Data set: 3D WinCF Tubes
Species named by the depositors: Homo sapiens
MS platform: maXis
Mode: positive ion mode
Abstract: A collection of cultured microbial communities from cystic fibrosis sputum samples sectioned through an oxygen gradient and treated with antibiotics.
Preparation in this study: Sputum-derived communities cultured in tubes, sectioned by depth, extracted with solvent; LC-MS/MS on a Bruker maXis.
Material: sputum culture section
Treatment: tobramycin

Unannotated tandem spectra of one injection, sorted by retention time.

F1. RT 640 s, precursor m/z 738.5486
strong (>30%): 738.5479 184.0725
medium (5-30%): 734.5812 313.2762 207.1767 164.0064
weak (<5%): 680.4846 615.4802 597.5137 551.4892

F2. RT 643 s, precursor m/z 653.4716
strong (>30%): 653.4681
medium (5-30%): 651.4981 650.4995 649.5004 343.1463 282.2065 264.2641 230.2015 135.1183 123.1177

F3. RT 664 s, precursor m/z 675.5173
strong (>30%): 675.5195
medium (5-30%): 673.5025 618.4936 616.5029 615.4841 570.3139 335.2175 121.0644 111.1153 109.0960

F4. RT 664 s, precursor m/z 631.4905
strong (>30%): 631.4912 629.4794
medium (5-30%): 629.6074 628.4606 577.5193 571.5726 313.2714 291.1902 263.2384 261.2232

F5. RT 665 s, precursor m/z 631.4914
strong (>30%): 631.4904
medium (5-30%): 629.4794 610.5496 317.2166 261.2135 210.0858 173.1343 149.1328 137.1040 132.0880

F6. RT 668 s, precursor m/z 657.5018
strong (>30%): 657.5059 655.4985 337.2831
medium (5-30%): 589.4763 588.5292 549.4754 363.7935 353.2731 313.2382 131.0274

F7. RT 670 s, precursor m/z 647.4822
strong (>30%): 647.4847 262.2554
medium (5-30%): 645.4661 588.5410 517.3868 363.2332 335.2156 264.2676 181.1639 81.0687

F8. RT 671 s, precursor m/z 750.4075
strong (>30%): 711.3812 710.3818 709.3823
medium (5-30%): 712.3823 615.4995 486.3247 265.2552 221.1362 184.0830 87.0405

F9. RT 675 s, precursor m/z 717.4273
strong (>30%): 577.5145 497.2820
medium (5-30%): 717.4212 605.5574 575.4962 498.2784 420.2372 364.1731 341.3076 184.0717

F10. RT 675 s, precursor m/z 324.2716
strong (>30%): 324.2707
medium (5-30%): 296.1306 216.8151 212.1049 128.0323 113.0262 112.0191 99.0115 98.0032 53.0029

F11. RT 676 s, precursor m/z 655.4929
strong (>30%): 655.4906
medium (5-30%): 653.6005 607.0289 589.5341 588.5322 448.9797 337.2776 332.2909 313.2697 278.2213

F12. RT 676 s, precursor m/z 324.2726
strong (>30%): 324.2737
medium (5-30%): 322.2523 282.1811 252.1785 219.1604 202.0929 112.0195 100.0184 99.0114 98.0988

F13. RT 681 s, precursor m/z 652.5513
strong (>30%): 615.5043 373.2350 317.2099 277.2195 269.2452 262.2585 190.0848 189.1131 123.0761 121.1021

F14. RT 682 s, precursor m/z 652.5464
strong (>30%): 650.4996 649.6246 376.3401 373.2338 351.2463 277.2187 264.2662 184.0703 82.9444 60.0728

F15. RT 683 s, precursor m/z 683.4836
strong (>30%): 616.4949 615.4951 359.0274 355.0728
medium (5-30%): 618.4924 615.5688 431.0869 383.1422 239.0900 225.0405

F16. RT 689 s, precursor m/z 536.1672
strong (>30%): 415.0420 300.0633 299.3033 299.0610 282.2828 281.0514 262.2549 149.0408
medium (5-30%): 344.9797 263.2570

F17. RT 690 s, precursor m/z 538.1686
strong (>30%): 344.9784 299.0619 282.2786 281.0503 262.2549 149.0434
medium (5-30%): 536.4856 301.0590 223.0705 147.0634

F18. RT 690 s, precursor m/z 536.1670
strong (>30%): 299.0627 282.2805 281.0512 149.0453 147.0651
medium (5-30%): 300.0610 283.2810 262.2501 239.0946 167.0545

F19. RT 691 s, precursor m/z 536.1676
strong (>30%): 344.9763 299.0622 282.2792 281.0492 262.2539
medium (5-30%): 415.0350 345.9800 281.2924 167.0541 147.0634

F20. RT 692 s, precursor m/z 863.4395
strong (>30%): 863.4404 119.0818
medium (5-30%): 841.4430 462.2341 429.2502 428.2574 427.2504 324.0688 146.9799 99.9641

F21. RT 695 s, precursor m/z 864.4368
strong (>30%): 864.4362 428.2519
medium (5-30%): 430.2626 429.2520 416.2183 315.1681 262.0447 254.1344 129.0547 91.0543

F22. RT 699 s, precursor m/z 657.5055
strong (>30%): 657.5082 655.4869
medium (5-30%): 655.5888 560.4433 491.3254 365.2512 353.2654 248.8832 168.0786 136.0560

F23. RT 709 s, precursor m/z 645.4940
strong (>30%): 643.4854 608.4195
medium (5-30%): 645.4997 279.2334 264.2670 262.2500 233.1666 177.1086 139.0493 101.0679

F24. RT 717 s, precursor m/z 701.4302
strong (>30%): 645.3654 184.0709
medium (5-30%): 699.5161 647.3671 646.3668 632.4875 630.1709 625.3682 568.3283 185.0737

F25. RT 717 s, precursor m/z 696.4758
strong (>30%): 624.3887 623.3835 568.3232 567.3183 511.2613
medium (5-30%): 694.6238 625.3906 512.2581 419.2343 149.0929

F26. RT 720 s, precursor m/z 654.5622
strong (>30%): 617.5130 601.5065 376.9375 353.2637 341.3040 339.2867 335.2610 147.9281 109.0976 97.1025

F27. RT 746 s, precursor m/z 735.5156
strong (>30%): 668.5289 667.5333 184.0729
medium (5-30%): 669.5330 619.5140 592.5303 226.9504 203.1340 165.0108 52.0074

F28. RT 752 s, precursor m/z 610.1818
strong (>30%): 419.0015 355.0680 299.0611
medium (5-30%): 357.0719 356.0698 285.0143 283.3163 266.9946 239.0929 221.0847

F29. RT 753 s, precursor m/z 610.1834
strong (>30%): 418.9935 355.0705 299.0602 285.0100 221.0826 149.0427
medium (5-30%): 415.0386 400.9830 356.0698 147.0653

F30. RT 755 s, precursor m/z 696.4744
strong (>30%): 561.5106 560.5029
medium (5-30%): 694.6377 562.5083 385.3804 303.2298 253.1860 219.2101 143.0802 135.1188
